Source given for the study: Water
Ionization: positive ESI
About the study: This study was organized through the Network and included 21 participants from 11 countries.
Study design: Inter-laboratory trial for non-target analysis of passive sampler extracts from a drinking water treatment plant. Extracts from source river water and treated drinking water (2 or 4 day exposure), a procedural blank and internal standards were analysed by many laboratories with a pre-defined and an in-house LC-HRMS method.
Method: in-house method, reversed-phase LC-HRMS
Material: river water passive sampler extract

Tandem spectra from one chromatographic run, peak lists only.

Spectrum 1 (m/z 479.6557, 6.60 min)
#m/e	int
89.058	7
91.054	7
105.069	4
109.063	3
115.055	4
115.074	5
119.085	4
128.061	4
133.087	8
133.099	4
145.101	3
177.110	3
253.119	7
268.147	100
268.210	3
269.145	18
270.156	3
477.244	5

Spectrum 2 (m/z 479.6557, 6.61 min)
#m/e	int
89.058	5
91.054	6
93.068	3
105.069	4
107.085	3
109.063	3
115.055	3
115.074	3
119.085	4
128.061	3
133.087	7
133.099	3
253.119	6
268.147	100
268.210	4
268.232	3
269.151	17
477.244	5

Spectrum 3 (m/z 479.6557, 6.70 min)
#m/e	int
89.058	87
91.054	74
93.068	53
95.084	51
105.069	73
107.085	57
115.055	61
115.074	59
119.085	68
121.063	61
128.061	57
131.084	52
133.087	87
133.099	66
145.101	58
159.117	52
268.142	100
477.244	55

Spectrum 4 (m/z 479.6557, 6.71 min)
#m/e	int
89.058	84
91.054	80
93.068	47
95.084	58
105.069	73
107.085	50
115.055	57
115.074	64
119.085	46
121.063	55
128.061	58
133.087	100
133.099	62
145.101	49
161.095	45
268.142	77
475.229	49
477.244	46

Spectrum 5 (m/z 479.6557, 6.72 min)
#m/e	int
89.058	78
91.054	65
93.068	46
95.084	42
99.043	42
105.069	56
107.085	47
115.055	49
115.074	53
119.085	49
121.063	44
123.081	42
128.061	49
133.087	100
133.099	49
145.101	45
268.142	49
475.229	48

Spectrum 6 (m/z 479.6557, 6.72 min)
#m/e	int
89.058	90
91.054	68
93.068	41
105.069	65
107.085	51
109.063	41
115.055	45
115.074	61
119.085	47
121.063	46
128.061	48
131.084	44
133.087	100
133.099	61
145.101	45
177.110	45
268.142	47
475.229	49

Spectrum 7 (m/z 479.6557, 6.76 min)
#m/e	int
89.058	71
91.054	97
93.068	42
95.084	40
99.043	41
105.069	63
107.085	43
115.074	49
119.085	51
121.063	45
128.061	46
131.084	40
133.087	97
133.099	55
145.101	46
146.023	43
392.222	100
475.229	44

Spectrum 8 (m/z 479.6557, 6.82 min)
#m/e	int
89.058	50
91.054	55
93.068	42
105.069	100
107.085	41
115.055	37
115.074	63
119.085	52
121.063	44
123.081	42
128.061	54
131.084	39
133.087	60
133.099	43
145.101	39
392.222	78
419.204	42
475.229	67

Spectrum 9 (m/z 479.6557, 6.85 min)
#m/e	int
89.058	58
91.054	69
93.068	49
105.069	100
107.085	47
115.074	62
117.090	44
119.085	47
121.063	42
128.061	54
131.084	42
133.087	56
133.099	47
145.101	43
244.229	52
405.225	71
419.204	45
475.229	60

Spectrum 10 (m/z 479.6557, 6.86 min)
#m/e	int
85.064	55
89.058	69
91.054	76
105.069	100
107.085	53
109.063	50
115.055	51
115.074	52
117.090	56
119.085	51
128.061	57
133.087	80
133.099	61
145.101	57
244.229	55
405.225	91
419.204	62
475.229	60

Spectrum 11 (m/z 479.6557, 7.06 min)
#m/e	int
89.058	55
91.054	61
105.069	65
107.085	47
115.055	47
115.074	64
117.090	52
119.085	52
121.063	49
128.061	54
131.084	44
133.087	51
133.099	48
145.101	45
177.110	46
325.171	74
405.225	100
419.204	54

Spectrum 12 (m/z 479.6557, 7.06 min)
#m/e	int
85.064	45
89.058	66
91.054	59
93.068	43
95.084	47
105.069	74
107.085	51
109.045	44
115.074	59
119.085	55
121.063	45
128.061	45
133.087	46
177.110	45
325.171	76
405.225	100
419.204	50
473.218	50
